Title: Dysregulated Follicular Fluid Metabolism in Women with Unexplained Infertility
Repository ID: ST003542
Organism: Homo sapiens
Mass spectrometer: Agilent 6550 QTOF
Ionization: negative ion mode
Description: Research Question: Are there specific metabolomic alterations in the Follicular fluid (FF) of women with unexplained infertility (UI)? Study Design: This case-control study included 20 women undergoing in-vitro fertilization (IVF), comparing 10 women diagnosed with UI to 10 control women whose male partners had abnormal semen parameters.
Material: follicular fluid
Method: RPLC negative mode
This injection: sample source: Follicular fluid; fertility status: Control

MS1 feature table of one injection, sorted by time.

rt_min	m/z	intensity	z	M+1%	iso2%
6.76	335.2079	2.4e3	-	-	-
6.76	327.2090	2.3e3	-	-	-
6.76	430.9924	2.3e3	-	-	-
6.76	405.2178	2.2e3	-	-	-
6.76	233.1477	2.2e3	-	-	-
6.76	230.9865	2.0e3	-	-	-
6.76	228.9831	2.0e3	-	-	-
6.76	428.9955	1.9e3	-	-	-
6.76	451.2234	1.8e3	-	-	-
6.76	287.2151	1.8e3	-	-	-
6.84	481.1539	5.2e3	1	28	-
6.84	765.2677	4.3e3	1	44	98
6.84	500.2737	2.9e3	1	51	-
6.84	476.2720	2.5e3	-	-	-
6.84	214.9888	1.8e3	-	-	-
6.84	268.9889	1.8e3	-	-	-
6.84	567.2194	1.3e3	-	-	-
6.89	815.3866	5.8e3	1	40	42
6.89	591.3069	3.1e3	-	-	-
6.89	377.2438	2.8e3	-	-	-
6.89	769.2705	2.7e3	-	-	-
6.89	422.9923	2.5e3	-	-	-
6.89	350.9884	2.5e3	-	-	-
6.89	308.9879	2.2e3	-	-	-
6.89	277.1373	2.1e3	-	-	-
6.89	325.1932	1.8e3	-	-	-
6.89	825.4158	1.7e3	-	-	-
6.89	236.9832	1.5e3	-	-	-
6.89	746.3660	1.4e3	-	-	-
6.89	308.8327	1.2e3	-	-	-
6.99	166.0492	5.0e3	-	-	-
6.99	446.2789	4.3e3	-	-	-
6.99	375.1764	2.9e3	-	-	-
6.99	347.2003	2.3e3	-	-	-
6.99	997.5619	2.0e3	-	-	-
6.99	744.3741	1.8e3	-	-	-
6.99	656.3739	1.8e3	-	-	-
6.99	999.5791	1.6e3	-	-	-
6.99	349.1971	1.6e3	-	-	-
6.99	489.2617	1.5e3	-	-	-
